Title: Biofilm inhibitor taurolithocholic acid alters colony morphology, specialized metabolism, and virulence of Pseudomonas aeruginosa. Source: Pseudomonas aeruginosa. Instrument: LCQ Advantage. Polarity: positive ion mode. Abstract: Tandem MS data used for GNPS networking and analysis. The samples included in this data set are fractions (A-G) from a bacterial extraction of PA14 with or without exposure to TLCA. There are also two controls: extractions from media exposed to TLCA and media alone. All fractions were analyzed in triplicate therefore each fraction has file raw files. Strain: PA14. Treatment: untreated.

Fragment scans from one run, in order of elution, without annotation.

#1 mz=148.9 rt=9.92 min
[116.7 ... 100 / 134.4 ... 62 / 121.1 ... 11 / 68.1 ... 6 / 101.9 ... 6 / 116.0 ... 4]

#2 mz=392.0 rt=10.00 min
[149.0 ... 100 / 278.8 ... 57 / 166.8 ... 44 / 260.3 ... 14 / 279.7 ... 8 / 150.2 ... 6 / 166.1 ... 6]

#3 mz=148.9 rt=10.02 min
[116.6 ... 100 / 134.6 ... 27 / 129.6 ... 20 / 148.5 ... 15 / 84.8 ... 13 / 130.7 ... 6]

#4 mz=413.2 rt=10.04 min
[413.1 ... 100 / 300.9 ... 33 / 345.2 ... 16 / 377.8 ... 16 / 395.0 ... 15 / 301.9 ... 11 / 340.7 ... 9 / 316.8 ... 7 / 238.8 ... 5 / 336.7 ... 5 / 325.9 ... 5 / 149.1 ... 3 / 383.6 ... 3]

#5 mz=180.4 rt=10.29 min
[162.8 ... 100 / 123.3 ... 34 / 104.7 ... 23 / 105.8 ... 17 / 83.0 ... 8 / 147.7 ... 5]

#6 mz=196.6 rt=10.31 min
[163.7 ... 100 / 181.4 ... 36 / 164.6 ... 12 / 160.9 ... 6 / 176.3 ... 6 / 196.3 ... 6 / 88.5 ... 5 / 126.7 ... 4]

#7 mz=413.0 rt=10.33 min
[300.9 ... 100 / 413.2 ... 77 / 363.0 ... 25 / 398.4 ... 20 / 369.2 ... 20 / 395.9 ... 18 / 302.2 ... 15 / 188.7 ... 14 / 275.2 ... 12 / 394.1 ... 9 / 384.7 ... 7 / 404.0 ... 7 / 295.9 ... 6 / 355.4 ... 5 / 312.4 ... 5]

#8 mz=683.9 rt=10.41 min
[428.8 ... 100 / 358.6 ... 76 / 669.2 ... 22 / 267.2 ... 12 / 372.6 ... 9 / 357.9 ... 9 / 539.3 ... 7 / 355.0 ... 6 / 342.4 ... 5 / 524.0 ... 5]

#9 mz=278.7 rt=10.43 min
[192.3 ... 100 / 204.5 ... 88 / 263.7 ... 40 / 250.2 ... 35 / 205.7 ... 33 / 264.7 ... 29 / 166.6 ... 26 / 203.7 ... 25 / 148.9 ... 16 / 250.9 ... 16 / 242.9 ... 14 / 270.6 ... 11 / 126.9 ... 9 / 197.9 ... 9 / 259.7 ... 6]

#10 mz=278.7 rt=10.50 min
[204.5 ... 100 / 149.0 ... 50 / 194.9 ... 47 / 246.8 ... 40 / 179.0 ... 29 / 220.2 ... 25 / 166.8 ... 21 / 263.4 ... 21 / 206.4 ... 19 / 232.9 ... 17 / 276.9 ... 15 / 264.8 ... 8]

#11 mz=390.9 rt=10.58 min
[149.0 ... 100 / 278.7 ... 71 / 166.7 ... 63 / 260.7 ... 11 / 112.7 ... 5]

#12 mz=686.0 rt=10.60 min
[429.8 ... 100 / 430.9 ... 87 / 359.8 ... 54 / 428.8 ... 32 / 356.6 ... 21 / 354.9 ... 21 / 341.9 ... 17 / 269.9 ... 15 / 640.0 ... 13 / 360.6 ... 13 / 240.0 ... 12 / 358.6 ... 11 / 299.9 ... 11 / 390.4 ... 10 / 618.9 ... 7 / 445.9 ... 6]

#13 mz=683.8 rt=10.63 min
[428.8 ... 100 / 358.6 ... 60 / 372.8 ... 11 / 342.8 ... 9 / 355.0 ... 7 / 269.1 ... 6 / 298.6 ... 5 / 444.9 ... 5 / 608.9 ... 5 / 191.0 ... 4 / 371.1 ... 4 / 340.8 ... 4]

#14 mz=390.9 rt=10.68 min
[149.0 ... 100 / 278.7 ... 59 / 166.7 ... 54 / 260.4 ... 12]

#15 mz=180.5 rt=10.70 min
[162.7 ... 100 / 122.9 ... 38 / 143.0 ... 19 / 170.0 ... 14 / 148.7 ... 13 / 178.9 ... 13 / 121.0 ... 12 / 147.6 ... 12 / 165.6 ... 5 / 161.6 ... 5]

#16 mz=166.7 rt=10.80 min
[148.8 ... 100 / 119.9 ... 54 / 152.6 ... 46 / 134.7 ... 30 / 73.8 ... 29 / 104.7 ... 28 / 71.8 ... 21 / 151.4 ... 17 / 148.1 ... 17 / 160.5 ... 15 / 87.9 ... 10 / 137.9 ... 10 / 138.8 ... 10 / 107.0 ... 8 / 123.1 ... 6]

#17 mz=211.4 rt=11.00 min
[148.8 ... 100 / 174.8 ... 42 / 93.4 ... 29 / 85.0 ... 23 / 178.5 ... 21 / 183.7 ... 18 / 128.8 ... 8 / 110.7 ... 7 / 180.9 ... 6 / 172.6 ... 6 / 119.2 ... 4]

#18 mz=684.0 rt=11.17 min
[358.5 ... 100 / 428.7 ... 64 / 615.3 ... 11 / 377.9 ... 8 / 375.3 ... 8 / 665.1 ... 8 / 268.7 ... 6 / 238.8 ... 5 / 355.0 ... 5 / 640.8 ... 5 / 459.9 ... 5 / 371.9 ... 4]

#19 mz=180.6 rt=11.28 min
[162.7 ... 100 / 123.0 ... 36 / 78.7 ... 35 / 125.1 ... 24 / 164.8 ... 24 / 148.7 ... 20 / 86.1 ... 17 / 166.5 ... 14 / 105.7 ... 10]

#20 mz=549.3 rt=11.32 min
[341.9 ... 100 / 530.1 ... 68 / 412.4 ... 59 / 506.5 ... 40 / 491.1 ... 35 / 256.9 ... 17 / 507.8 ... 11 / 405.8 ... 10]

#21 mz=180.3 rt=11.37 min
[162.9 ... 100 / 104.9 ... 25 / 166.8 ... 17 / 105.6 ... 16 / 87.9 ... 13 / 122.9 ... 5]

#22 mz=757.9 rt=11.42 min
[358.6 ... 100 / 298.5 ... 89 / 428.7 ... 72 / 281.0 ... 48 / 592.5 ... 28 / 503.0 ... 27 / 502.4 ... 26 / 588.3 ... 23 / 569.9 ... 13 / 282.3 ... 8 / 693.0 ... 7 / 238.6 ... 7 / 400.6 ... 5 / 312.8 ... 5 / 414.5 ... 5 / 324.9 ... 5 / 340.8 ... 5 / 220.8 ... 4]

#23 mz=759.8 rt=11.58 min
[298.6 ... 100 / 503.7 ... 59 / 299.7 ... 54 / 428.8 ... 41 / 429.8 ... 39 / 280.9 ... 37 / 358.7 ... 35 / 254.1 ... 32 / 300.6 ... 28 / 344.7 ... 27 / 502.6 ... 24 / 345.4 ... 21 / 354.8 ... 20 / 249.8 ... 20 / 359.7 ... 19 / 239.6 ... 19 / 352.1 ... 19 / 356.2 ... 18]

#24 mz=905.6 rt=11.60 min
[428.7 ... 100 / 860.3 ... 54 / 866.2 ... 46 / 717.6 ... 35 / 803.9 ... 34 / 342.5 ... 30 / 357.0 ... 23 / 344.5 ... 17 / 325.0 ... 15 / 294.7 ... 13 / 887.1 ... 5 / 358.6 ... 4]

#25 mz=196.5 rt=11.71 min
[163.7 ... 100 / 181.5 ... 70 / 178.9 ... 27 / 164.9 ... 14 / 177.2 ... 13 / 99.0 ... 13 / 150.1 ... 9 / 168.8 ... 4]

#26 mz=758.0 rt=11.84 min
[298.6 ... 100 / 358.4 ... 63 / 282.6 ... 35 / 281.0 ... 34 / 727.2 ... 30 / 502.9 ... 29 / 428.8 ... 19 / 354.9 ... 19 / 385.6 ... 16 / 414.6 ... 14 / 266.9 ... 12 / 220.8 ... 10 / 536.5 ... 9 / 672.1 ... 9 / 677.3 ... 7 / 756.3 ... 6 / 325.1 ... 6 / 312.5 ... 5]

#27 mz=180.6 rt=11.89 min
[162.4 ... 100 / 165.6 ... 53 / 105.0 ... 41 / 148.4 ... 28 / 122.9 ... 23 / 163.3 ... 23 / 145.2 ... 21 / 161.2 ... 15 / 166.7 ... 13]

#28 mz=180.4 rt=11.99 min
[162.8 ... 100 / 120.9 ... 27 / 180.1 ... 14 / 166.6 ... 13 / 94.9 ... 13 / 119.7 ... 13 / 104.9 ... 10 / 99.9 ... 10 / 168.7 ... 4]

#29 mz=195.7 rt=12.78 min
[163.5 ... 100 / 181.4 ... 48 / 138.7 ... 30 / 161.0 ... 20 / 110.9 ... 19 / 162.6 ... 19 / 132.7 ... 18 / 179.8 ... 15 / 80.1 ... 14 / 148.9 ... 13]

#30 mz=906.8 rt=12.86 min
[428.7 ... 100 / 429.8 ... 78 / 358.1 ... 62 / 769.7 ... 48 / 355.0 ... 32 / 359.0 ... 26 / 280.9 ... 21 / 863.4 ... 20 / 418.7 ... 20 / 906.7 ... 19 / 889.3 ... 19 / 565.2 ... 17 / 483.5 ... 16 / 284.9 ... 15 / 325.1 ... 13 / 372.6 ... 9 / 360.9 ... 8 / 298.5 ... 5]

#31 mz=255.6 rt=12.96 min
[238.7 ... 100 / 107.8 ... 20 / 105.1 ... 18 / 236.8 ... 17 / 237.8 ... 15 / 240.1 ... 13 / 178.8 ... 11 / 203.8 ... 10 / 184.5 ... 10 / 255.5 ... 9 / 199.7 ... 8 / 198.9 ... 6 / 220.8 ... 5 / 210.6 ... 5]

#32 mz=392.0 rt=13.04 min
[149.0 ... 100 / 278.8 ... 54 / 166.7 ... 38 / 260.4 ... 11 / 149.9 ... 6 / 279.7 ... 6]

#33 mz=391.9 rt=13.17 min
[149.0 ... 100 / 278.8 ... 61 / 166.7 ... 45 / 260.5 ... 17]

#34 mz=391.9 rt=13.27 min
[149.0 ... 100 / 278.7 ... 61 / 166.7 ... 48 / 260.4 ... 16]

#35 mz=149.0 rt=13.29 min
[116.7 ... 100 / 134.5 ... 35 / 130.6 ... 31 / 116.0 ... 20 / 106.9 ... 7 / 121.9 ... 7 / 133.1 ... 5]

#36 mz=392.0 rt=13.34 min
[149.0 ... 100 / 278.8 ... 72 / 166.7 ... 40 / 260.6 ... 10 / 150.0 ... 7 / 278.1 ... 6 / 259.7 ... 5 / 112.3 ... 5]

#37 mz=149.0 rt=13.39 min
[116.6 ... 100 / 134.5 ... 22 / 102.8 ... 10]

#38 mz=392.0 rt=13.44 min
[149.0 ... 100 / 278.7 ... 71 / 166.8 ... 49 / 260.5 ... 19]

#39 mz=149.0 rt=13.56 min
[116.6 ... 100 / 134.5 ... 45 / 130.5 ... 17 / 129.9 ... 17 / 115.5 ... 14 / 72.9 ... 8 / 131.9 ... 6]

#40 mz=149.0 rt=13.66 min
[116.6 ... 100 / 107.0 ... 14 / 134.5 ... 12 / 129.6 ... 10 / 84.7 ... 7 / 73.0 ... 6 / 104.5 ... 5]

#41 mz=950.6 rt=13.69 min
[933.5 ... 100 / 805.4 ... 61 / 491.3 ... 45 / 879.4 ... 45 / 561.2 ... 44 / 649.4 ... 42 / 822.7 ... 38 / 617.4 ... 37 / 631.3 ... 37 / 613.4 ... 35 / 635.3 ... 31 / 621.3 ... 30 / 557.7 ... 26 / 897.4 ... 17 / 335.1 ... 16 / 831.1 ... 14 / 314.9 ... 12 / 841.8 ... 11]

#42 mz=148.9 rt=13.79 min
[116.5 ... 100 / 133.6 ... 16 / 130.0 ... 16 / 134.5 ... 13 / 131.0 ... 8 / 149.1 ... 8 / 84.8 ... 5]

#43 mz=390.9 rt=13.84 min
[149.0 ... 100 / 278.7 ... 66 / 166.8 ... 42 / 260.4 ... 14]

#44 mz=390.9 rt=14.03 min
[149.0 ... 100 / 278.7 ... 64 / 166.8 ... 52 / 260.5 ... 11]

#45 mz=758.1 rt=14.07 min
[298.5 ... 100 / 428.8 ... 32 / 280.9 ... 31 / 358.4 ... 29 / 342.1 ... 28 / 739.2 ... 24 / 282.6 ... 22 / 589.6 ... 20 / 502.7 ... 19 / 325.2 ... 17 / 296.6 ... 14 / 268.9 ... 13 / 414.9 ... 12 / 284.7 ... 12 / 378.7 ... 11 / 312.5 ... 10 / 327.0 ... 10 / 587.9 ... 9]

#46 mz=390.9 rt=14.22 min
[149.0 ... 100 / 278.7 ... 55 / 166.8 ... 45 / 260.4 ... 15]

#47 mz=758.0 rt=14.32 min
[298.5 ... 100 / 502.8 ... 50 / 281.0 ... 41 / 428.8 ... 29 / 358.5 ... 26 / 344.5 ... 26 / 282.7 ... 22 / 297.6 ... 22 / 266.7 ... 17 / 362.7 ... 13 / 355.0 ... 12 / 534.8 ... 11 / 502.0 ... 11 / 368.8 ... 9 / 312.9 ... 9 / 238.7 ... 9 / 414.8 ... 7 / 550.3 ... 7]

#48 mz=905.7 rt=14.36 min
[358.6 ... 100 / 428.8 ... 67 / 354.8 ... 19 / 490.0 ... 12 / 815.7 ... 11 / 340.8 ... 11 / 342.6 ... 10 / 580.1 ... 9 / 372.4 ... 9 / 370.9 ... 9 / 837.1 ... 9 / 401.1 ... 8 / 376.4 ... 7 / 355.8 ... 7 / 266.6 ... 6 / 326.9 ... 5 / 873.9 ... 5 / 737.4 ... 5]

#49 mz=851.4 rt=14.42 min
[403.8 ... 100 / 651.3 ... 86 / 832.3 ... 84 / 472.2 ... 70 / 851.4 ... 59 / 476.4 ... 33 / 781.3 ... 33 / 718.3 ... 32 / 724.3 ... 31]

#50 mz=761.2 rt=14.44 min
[298.6 ... 100 / 299.6 ... 85 / 300.5 ... 65 / 327.2 ... 51 / 503.6 ... 44 / 504.7 ... 43 / 356.9 ... 41 / 281.9 ... 40 / 281.0 ... 40 / 267.0 ... 33 / 429.8 ... 29 / 428.9 ... 27 / 283.2 ... 27 / 346.6 ... 25 / 761.6 ... 25 / 301.6 ... 21 / 663.0 ... 21 / 502.9 ... 20]

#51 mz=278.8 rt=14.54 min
[166.7 ... 100 / 204.7 ... 94 / 149.0 ... 80 / 180.7 ... 15 / 260.8 ... 11 / 224.2 ... 8 / 112.6 ... 8 / 203.4 ... 8 / 178.3 ... 6 / 249.0 ... 6 / 214.0 ... 6 / 279.0 ... 4]

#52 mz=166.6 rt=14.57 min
[149.0 ... 100 / 134.6 ... 22 / 119.8 ... 20 / 148.3 ... 13 / 104.5 ... 8]

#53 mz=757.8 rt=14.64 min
[298.4 ... 100 / 358.4 ... 77 / 502.8 ... 63 / 428.8 ... 62 / 281.0 ... 50 / 645.2 ... 38 / 266.9 ... 33 / 248.9 ... 27 / 355.0 ... 24 / 414.8 ... 19 / 372.5 ... 15 / 740.4 ... 12 / 735.8 ... 11 / 479.2 ... 10 / 459.1 ... 10 / 710.8 ... 10 / 342.3 ... 10 / 284.6 ... 9]

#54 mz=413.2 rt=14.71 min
[413.0 ... 100 / 300.9 ... 54 / 302.0 ... 18 / 388.9 ... 3 / 396.0 ... 3]

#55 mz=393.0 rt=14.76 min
[149.0 ... 100 / 279.7 ... 64 / 166.7 ... 53 / 150.0 ... 52 / 278.8 ... 33 / 167.7 ... 23 / 261.0 ... 16 / 261.6 ... 10 / 280.8 ... 7 / 163.0 ... 5 / 112.3 ... 5]

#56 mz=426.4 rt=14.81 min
[408.9 ... 100 / 411.6 ... 28 / 320.8 ... 21 / 362.6 ... 20 / 412.4 ... 19 / 370.3 ... 15 / 346.6 ... 12 / 220.9 ... 12 / 284.6 ... 12 / 246.7 ... 11 / 218.6 ... 11 / 323.0 ... 10 / 398.5 ... 9 / 426.6 ... 8 / 178.6 ... 7 / 314.8 ... 5]

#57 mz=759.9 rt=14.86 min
[298.4 ... 100 / 299.5 ... 50 / 428.8 ... 39 / 358.5 ... 33 / 300.6 ... 32 / 429.8 ... 30 / 504.8 ... 27 / 282.8 ... 26 / 504.0 ... 25 / 503.1 ... 24 / 282.0 ... 20 / 359.5 ... 18 / 414.9 ... 15 / 267.0 ... 14 / 343.5 ... 12 / 415.8 ... 10 / 460.5 ... 9 / 588.3 ... 9]

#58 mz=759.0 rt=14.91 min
[298.5 ... 100 / 502.8 ... 41 / 358.5 ... 37 / 428.7 ... 34 / 299.5 ... 26 / 280.9 ... 19 / 312.8 ... 16 / 414.9 ... 16 / 355.0 ... 15 / 503.7 ... 14 / 282.6 ... 14 / 266.9 ... 11 / 344.5 ... 9 / 653.0 ... 8 / 297.5 ... 8 / 429.8 ... 8 / 284.8 ... 7 / 359.5 ... 7]

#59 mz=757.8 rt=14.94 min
[298.7 ... 100 / 358.6 ... 67 / 428.8 ... 56 / 503.0 ... 34 / 297.1 ... 27 / 415.2 ... 23 / 280.8 ... 23 / 282.7 ... 16 / 739.1 ... 13 / 446.5 ... 11 / 312.3 ... 11 / 344.2 ... 11 / 547.8 ... 11 / 495.9 ... 10 / 551.0 ... 8 / 357.2 ... 7 / 372.8 ... 6 / 268.9 ... 6]

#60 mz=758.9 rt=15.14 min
[298.6 ... 100 / 502.7 ... 55 / 428.8 ... 51 / 358.3 ... 44 / 280.9 ... 33 / 266.8 ... 23 / 298.0 ... 22 / 312.5 ... 17 / 282.4 ... 11 / 429.9 ... 9 / 414.9 ... 8 / 344.6 ... 8 / 238.5 ... 6 / 359.4 ... 6 / 283.9 ... 6 / 386.9 ... 6 / 372.6 ... 5 / 341.6 ... 4]
